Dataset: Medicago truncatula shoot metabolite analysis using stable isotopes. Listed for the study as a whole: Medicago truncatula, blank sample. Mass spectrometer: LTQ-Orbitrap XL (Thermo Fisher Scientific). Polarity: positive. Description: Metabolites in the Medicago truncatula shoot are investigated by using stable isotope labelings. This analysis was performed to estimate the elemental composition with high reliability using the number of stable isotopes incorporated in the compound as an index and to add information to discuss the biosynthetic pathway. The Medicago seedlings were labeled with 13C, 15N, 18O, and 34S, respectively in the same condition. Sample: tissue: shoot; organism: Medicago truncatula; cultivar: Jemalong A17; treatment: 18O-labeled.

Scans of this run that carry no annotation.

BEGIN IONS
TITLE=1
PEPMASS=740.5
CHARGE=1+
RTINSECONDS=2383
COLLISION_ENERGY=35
599.5 999
END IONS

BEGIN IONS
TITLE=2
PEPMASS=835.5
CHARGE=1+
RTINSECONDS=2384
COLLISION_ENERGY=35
313.3 400
314.4 231
517.4 120
539.8 122
540.4 181
561.4 312
562.3 123
574.6 397
591.1 115
592.4 663
693.0 297
721.2 176
746.6 178
776.3 132
800.4 214
801.5 123
817.3 456
818.3 999
END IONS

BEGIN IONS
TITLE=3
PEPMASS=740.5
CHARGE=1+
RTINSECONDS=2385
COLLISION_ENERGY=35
599.5 999
END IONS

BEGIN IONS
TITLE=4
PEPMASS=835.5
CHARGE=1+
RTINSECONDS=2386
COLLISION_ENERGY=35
313.3 251
314.2 343
336.4 272
540.3 452
561.2 322
562.3 244
573.8 516
574.7 385
591.2 503
592.5 507
693.0 246
693.8 202
745.2 172
775.7 173
789.6 282
802.9 189
817.2 892
818.2 999
END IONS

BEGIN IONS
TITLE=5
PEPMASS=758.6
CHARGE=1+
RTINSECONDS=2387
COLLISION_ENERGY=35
311.3 317
478.6 416
479.5 422
496.6 753
497.5 344
498.5 301
503.1 999
503.9 650
521.3 361
576.5 335
617.7 390
618.4 450
619.5 399
662.6 243
715.5 730
728.2 244
741.6 738
742.5 782
END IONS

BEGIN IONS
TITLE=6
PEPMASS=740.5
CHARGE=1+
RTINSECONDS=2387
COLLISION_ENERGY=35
599.6 999
END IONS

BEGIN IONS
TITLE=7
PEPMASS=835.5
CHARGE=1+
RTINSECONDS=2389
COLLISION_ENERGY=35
313.2 440
335.2 169
336.5 124
540.4 205
561.4 151
562.4 181
573.5 189
574.6 536
579.1 209
591.0 251
592.3 338
609.4 200
691.6 130
692.6 135
693.8 338
816.8 207
817.7 461
818.4 999
END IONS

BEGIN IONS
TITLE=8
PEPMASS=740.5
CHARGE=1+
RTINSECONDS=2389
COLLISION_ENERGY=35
599.5 999
END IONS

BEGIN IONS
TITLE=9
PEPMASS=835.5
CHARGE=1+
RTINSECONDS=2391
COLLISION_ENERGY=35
261.3 274
313.3 447
335.5 238
561.5 267
573.7 288
574.4 824
575.5 262
591.4 359
592.2 773
692.8 522
693.8 691
746.3 239
775.3 383
789.5 523
799.1 244
803.7 249
816.8 271
818.2 999
END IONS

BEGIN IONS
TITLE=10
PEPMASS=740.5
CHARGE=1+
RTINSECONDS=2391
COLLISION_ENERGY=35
599.5 999
END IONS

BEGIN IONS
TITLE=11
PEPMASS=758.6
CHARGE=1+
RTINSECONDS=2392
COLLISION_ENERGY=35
443.3 210
478.5 336
481.2 270
496.3 473
502.8 376
575.7 235
594.5 395
597.7 298
615.9 297
617.5 999
618.4 430
659.7 373
664.2 348
697.4 264
726.0 546
738.5 371
739.4 878
748.7 229
END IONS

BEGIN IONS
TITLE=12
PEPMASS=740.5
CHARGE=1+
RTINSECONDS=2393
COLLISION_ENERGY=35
599.5 999
END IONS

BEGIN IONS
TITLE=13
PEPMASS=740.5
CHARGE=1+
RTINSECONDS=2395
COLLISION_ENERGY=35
599.5 999
END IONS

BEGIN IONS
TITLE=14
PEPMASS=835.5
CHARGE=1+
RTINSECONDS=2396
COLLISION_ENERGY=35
314.5 171
335.2 260
540.3 175
562.3 353
573.7 137
574.5 384
575.5 202
591.3 449
592.4 677
691.9 135
692.8 348
693.6 383
721.4 162
782.5 181
789.8 186
800.4 258
817.2 352
818.2 999
END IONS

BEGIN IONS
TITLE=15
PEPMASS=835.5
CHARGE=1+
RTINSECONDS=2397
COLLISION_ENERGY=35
313.4 498
335.3 301
336.2 419
478.6 248
561.3 498
562.4 542
573.6 528
574.5 950
591.1 482
592.4 999
691.8 317
693.0 599
693.7 426
721.5 266
789.3 258
791.0 311
817.4 783
818.5 855
END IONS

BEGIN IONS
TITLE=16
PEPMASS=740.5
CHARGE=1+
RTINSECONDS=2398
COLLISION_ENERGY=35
599.5 999
END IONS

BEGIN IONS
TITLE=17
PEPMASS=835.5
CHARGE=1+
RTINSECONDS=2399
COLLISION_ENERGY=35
313.5 478
314.5 430
539.3 295
540.5 220
561.2 254
573.6 383
574.6 759
591.5 515
592.4 655
691.8 289
693.2 987
721.3 403
782.2 491
789.8 296
799.5 350
800.6 419
816.7 289
818.4 999
END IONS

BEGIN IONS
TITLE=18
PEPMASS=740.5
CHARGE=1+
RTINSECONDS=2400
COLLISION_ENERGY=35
599.5 999
END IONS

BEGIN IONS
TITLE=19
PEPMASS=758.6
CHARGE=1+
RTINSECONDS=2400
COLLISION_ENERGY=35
476.4 244
478.5 306
479.5 364
486.5 169
496.4 999
497.5 780
502.7 514
503.5 863
576.4 199
587.7 169
615.3 219
618.0 147
618.6 547
619.6 324
622.5 204
715.4 287
741.2 411
742.6 386
END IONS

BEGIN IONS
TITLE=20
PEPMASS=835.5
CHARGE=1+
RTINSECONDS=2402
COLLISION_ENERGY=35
313.4 456
314.5 225
335.4 414
561.0 239
562.0 220
573.7 494
574.6 398
575.5 205
579.2 194
591.5 326
592.4 575
692.7 208
693.7 332
799.6 247
800.2 243
803.5 361
817.5 829
818.4 999
END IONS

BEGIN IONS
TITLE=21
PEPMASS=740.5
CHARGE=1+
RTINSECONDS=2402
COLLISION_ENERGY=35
599.5 999
END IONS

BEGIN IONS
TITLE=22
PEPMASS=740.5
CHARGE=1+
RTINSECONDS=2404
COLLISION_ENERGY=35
599.5 999
END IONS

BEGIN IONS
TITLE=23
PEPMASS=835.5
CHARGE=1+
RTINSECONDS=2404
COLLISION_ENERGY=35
314.5 221
335.3 138
336.4 144
561.5 225
562.4 276
573.7 352
574.7 530
579.6 185
591.5 426
592.5 491
691.4 144
692.6 326
693.5 503
791.0 131
799.3 199
800.6 200
817.3 609
818.3 999
END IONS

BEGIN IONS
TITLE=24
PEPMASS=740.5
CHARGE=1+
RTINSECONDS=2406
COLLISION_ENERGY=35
599.5 999
END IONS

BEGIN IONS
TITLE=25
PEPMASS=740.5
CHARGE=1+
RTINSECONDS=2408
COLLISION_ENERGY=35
599.5 999
END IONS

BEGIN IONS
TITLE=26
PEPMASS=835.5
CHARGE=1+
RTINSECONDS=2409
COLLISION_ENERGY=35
313.3 285
335.4 313
336.4 180
561.5 472
573.7 542
574.5 357
575.5 215
591.2 336
592.3 769
616.7 214
673.2 173
692.8 279
694.5 195
747.3 187
775.5 165
781.9 226
817.3 772
818.3 999
END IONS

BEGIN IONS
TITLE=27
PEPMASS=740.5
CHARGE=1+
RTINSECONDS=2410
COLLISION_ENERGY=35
599.5 999
END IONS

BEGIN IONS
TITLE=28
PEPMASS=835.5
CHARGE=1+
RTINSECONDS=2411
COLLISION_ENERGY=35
313.5 474
314.5 231
335.4 343
336.4 565
561.4 313
562.4 361
574.5 847
579.2 238
591.6 247
592.3 532
693.4 674
721.4 221
790.7 355
799.6 265
800.5 388
802.9 266
816.9 430
818.2 999
END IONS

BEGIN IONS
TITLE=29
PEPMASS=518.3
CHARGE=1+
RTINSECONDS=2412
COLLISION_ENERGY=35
184.1 999
500.4 659
END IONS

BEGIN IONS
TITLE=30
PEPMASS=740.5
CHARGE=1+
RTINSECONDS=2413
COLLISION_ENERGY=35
599.5 999
END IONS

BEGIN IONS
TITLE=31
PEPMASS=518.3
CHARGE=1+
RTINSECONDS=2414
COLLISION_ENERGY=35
184.1 999
500.4 662
END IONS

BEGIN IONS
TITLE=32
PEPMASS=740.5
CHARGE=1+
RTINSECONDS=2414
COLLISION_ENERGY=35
599.5 999
END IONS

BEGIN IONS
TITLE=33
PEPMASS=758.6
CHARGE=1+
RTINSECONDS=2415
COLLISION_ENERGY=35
353.1 165
437.6 235
478.4 347
479.5 454
496.4 691
497.4 519
502.8 999
503.7 703
504.4 369
533.5 725
535.4 335
575.5 200
618.5 156
647.8 192
684.2 252
686.5 160
700.5 161
741.5 319
END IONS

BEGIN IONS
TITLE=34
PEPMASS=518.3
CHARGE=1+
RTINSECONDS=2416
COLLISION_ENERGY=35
184.1 999
500.5 685
END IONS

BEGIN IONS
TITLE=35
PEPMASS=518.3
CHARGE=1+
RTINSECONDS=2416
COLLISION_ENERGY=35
184.1 999
185.2 33
500.4 686
501.4 144
END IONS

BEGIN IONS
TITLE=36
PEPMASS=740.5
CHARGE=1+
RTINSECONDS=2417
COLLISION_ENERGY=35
599.5 999
END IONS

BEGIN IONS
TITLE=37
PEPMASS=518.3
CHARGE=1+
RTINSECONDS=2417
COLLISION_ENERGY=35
184.1 999
185.1 41
500.4 557
501.4 118
END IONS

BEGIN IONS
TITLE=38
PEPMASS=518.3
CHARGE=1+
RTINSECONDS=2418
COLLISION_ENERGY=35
184.1 999
185.1 21
500.4 713
501.4 107
END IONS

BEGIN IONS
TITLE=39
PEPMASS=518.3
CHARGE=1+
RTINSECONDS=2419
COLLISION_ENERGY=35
184.1 999
185.2 53
500.4 611
501.4 117
END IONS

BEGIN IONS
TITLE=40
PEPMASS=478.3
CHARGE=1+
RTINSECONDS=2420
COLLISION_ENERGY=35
337.3 999
350.5 18
419.4 13
460.4 39
END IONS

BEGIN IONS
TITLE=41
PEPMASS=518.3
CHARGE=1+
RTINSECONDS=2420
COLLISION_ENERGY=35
184.1 999
185.2 79
500.4 546
501.5 286
END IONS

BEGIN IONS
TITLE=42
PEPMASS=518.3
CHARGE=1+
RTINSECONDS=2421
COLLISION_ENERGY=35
184.1 999
185.2 40
500.4 589
501.4 113
END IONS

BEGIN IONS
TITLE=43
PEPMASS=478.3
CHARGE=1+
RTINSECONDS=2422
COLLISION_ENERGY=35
337.3 999
350.6 14
460.3 47
END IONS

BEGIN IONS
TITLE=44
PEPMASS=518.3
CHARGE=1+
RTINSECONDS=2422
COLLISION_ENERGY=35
184.1 999
185.1 32
500.4 674
501.6 127
END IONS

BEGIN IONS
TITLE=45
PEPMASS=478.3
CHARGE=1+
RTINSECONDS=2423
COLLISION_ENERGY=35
337.3 999
460.2 49
END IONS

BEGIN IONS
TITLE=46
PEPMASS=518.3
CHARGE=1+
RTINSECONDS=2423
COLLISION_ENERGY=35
184.1 999
500.4 698
END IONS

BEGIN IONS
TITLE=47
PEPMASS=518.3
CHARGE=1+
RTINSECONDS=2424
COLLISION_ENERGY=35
184.1 999
185.1 18
500.4 717
501.4 96
END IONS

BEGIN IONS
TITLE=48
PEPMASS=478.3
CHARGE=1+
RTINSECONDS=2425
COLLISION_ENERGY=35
337.3 999
338.4 128
460.2 46
END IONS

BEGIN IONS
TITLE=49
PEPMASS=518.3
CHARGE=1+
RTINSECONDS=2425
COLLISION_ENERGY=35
184.1 999
500.4 657
END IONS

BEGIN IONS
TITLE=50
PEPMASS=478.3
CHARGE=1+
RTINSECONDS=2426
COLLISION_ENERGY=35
337.3 797
338.3 999
350.4 105
419.3 60
420.5 17
460.2 39
461.3 55
END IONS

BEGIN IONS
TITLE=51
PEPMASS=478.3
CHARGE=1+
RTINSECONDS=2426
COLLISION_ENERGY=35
337.3 999
338.3 112
460.2 41
END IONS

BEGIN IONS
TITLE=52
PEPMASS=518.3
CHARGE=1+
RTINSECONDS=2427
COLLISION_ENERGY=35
184.1 999
500.4 702
END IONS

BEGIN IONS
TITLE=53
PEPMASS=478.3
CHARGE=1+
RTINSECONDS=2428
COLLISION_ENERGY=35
337.3 145
338.4 999
350.6 42
419.3 19
461.2 58
END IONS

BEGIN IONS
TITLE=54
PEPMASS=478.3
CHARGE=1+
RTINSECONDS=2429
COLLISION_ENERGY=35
337.4 999
460.3 45
END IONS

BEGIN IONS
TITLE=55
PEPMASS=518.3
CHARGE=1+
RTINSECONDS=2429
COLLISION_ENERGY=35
184.1 999
500.4 716
509.1 36
END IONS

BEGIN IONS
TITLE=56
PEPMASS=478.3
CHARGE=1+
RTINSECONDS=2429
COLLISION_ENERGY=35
337.5 361
338.3 999
339.1 15
350.5 110
419.3 55
420.4 16
460.4 17
461.4 55
END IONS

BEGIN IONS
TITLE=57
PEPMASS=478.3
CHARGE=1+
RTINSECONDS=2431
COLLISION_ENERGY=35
337.4 999
350.3 13
419.4 13
460.2 47
END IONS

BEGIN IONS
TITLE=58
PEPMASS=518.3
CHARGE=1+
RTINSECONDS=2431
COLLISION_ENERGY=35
184.1 999
457.5 11
500.3 681
501.3 12
508.7 64
509.4 29
END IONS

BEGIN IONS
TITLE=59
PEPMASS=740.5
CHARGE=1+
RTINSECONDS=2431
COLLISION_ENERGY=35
599.5 999
END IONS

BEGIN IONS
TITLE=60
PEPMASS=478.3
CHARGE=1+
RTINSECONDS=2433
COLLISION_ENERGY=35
337.3 999
338.4 17
350.4 49
419.2 33
460.3 42
END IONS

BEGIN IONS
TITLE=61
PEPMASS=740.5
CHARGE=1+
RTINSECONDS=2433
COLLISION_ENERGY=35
599.5 999
END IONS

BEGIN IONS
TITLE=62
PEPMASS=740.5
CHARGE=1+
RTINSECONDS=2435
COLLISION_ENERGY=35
599.4 999
END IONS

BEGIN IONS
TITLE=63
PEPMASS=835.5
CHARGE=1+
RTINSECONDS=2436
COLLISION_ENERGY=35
313.6 157
314.6 173
335.3 235
336.3 293
562.5 273
573.6 526
574.6 670
575.5 170
591.3 491
592.3 549
619.4 192
692.6 199
693.8 275
754.8 158
799.9 285
803.8 155
817.4 743
818.3 999
END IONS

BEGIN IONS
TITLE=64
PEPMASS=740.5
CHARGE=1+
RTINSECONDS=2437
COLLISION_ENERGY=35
599.5 999
END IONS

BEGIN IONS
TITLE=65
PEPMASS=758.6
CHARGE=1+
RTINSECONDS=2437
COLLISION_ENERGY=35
367.5 308
469.4 203
478.6 268
479.5 999
496.4 662
497.5 860
502.7 618
503.5 914
504.6 589
520.9 216
533.3 234
662.6 319
728.9 329
739.5 210
740.4 274
741.6 421
742.6 200
743.9 306
END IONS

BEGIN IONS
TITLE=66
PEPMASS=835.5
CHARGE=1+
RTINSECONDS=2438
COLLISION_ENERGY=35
313.4 525
335.4 209
336.4 306
561.1 260
562.2 238
573.7 241
574.6 851
591.2 279
592.4 618
692.8 339
693.7 374
772.5 199
776.4 202
782.4 278
800.5 466
816.5 289
817.7 999
818.5 686
END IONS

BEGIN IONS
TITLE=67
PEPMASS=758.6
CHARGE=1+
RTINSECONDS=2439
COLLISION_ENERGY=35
423.7 168
475.2 191
478.9 186
496.4 999
502.7 530
515.2 260
543.3 228
616.6 497
659.5 155
668.4 169
678.9 238
713.7 163
722.5 169
738.4 375
739.4 466
740.3 370
741.6 294
747.8 158
END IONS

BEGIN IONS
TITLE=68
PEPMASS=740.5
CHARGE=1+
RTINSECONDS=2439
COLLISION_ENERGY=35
599.4 999
END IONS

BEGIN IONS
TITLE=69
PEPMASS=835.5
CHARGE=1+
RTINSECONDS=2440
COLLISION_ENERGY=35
261.4 196
313.3 345
314.4 143
336.3 164
539.3 153
573.4 122
574.5 460
592.0 347
592.7 204
692.7 171
693.7 277
775.6 169
782.7 133
789.7 149
790.7 123
800.0 245
817.2 400
818.2 999
END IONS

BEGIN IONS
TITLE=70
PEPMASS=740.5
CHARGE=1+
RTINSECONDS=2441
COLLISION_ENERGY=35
599.5 999
END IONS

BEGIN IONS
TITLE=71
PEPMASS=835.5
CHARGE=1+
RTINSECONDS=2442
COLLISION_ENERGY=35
261.1 214
313.3 595
335.3 307
336.3 213
539.3 206
540.4 203
561.4 297
573.9 216
574.7 478
575.6 199
591.3 403
592.5 296
693.5 379
799.8 172
800.5 205
803.7 183
817.6 999
818.3 835
END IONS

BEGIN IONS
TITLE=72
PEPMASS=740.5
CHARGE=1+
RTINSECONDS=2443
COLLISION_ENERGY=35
599.5 999
END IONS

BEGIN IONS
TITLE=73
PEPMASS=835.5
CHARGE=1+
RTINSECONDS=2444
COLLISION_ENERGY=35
313.2 348
335.1 155
336.5 159
453.2 154
539.1 167
540.3 152
561.2 179
562.5 162
573.5 362
574.6 697
575.7 143
591.5 276
592.4 553
691.9 193
693.7 391
799.6 165
817.4 999
818.3 570
END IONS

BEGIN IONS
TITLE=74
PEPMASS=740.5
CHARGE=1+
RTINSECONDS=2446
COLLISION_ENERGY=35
599.5 999
END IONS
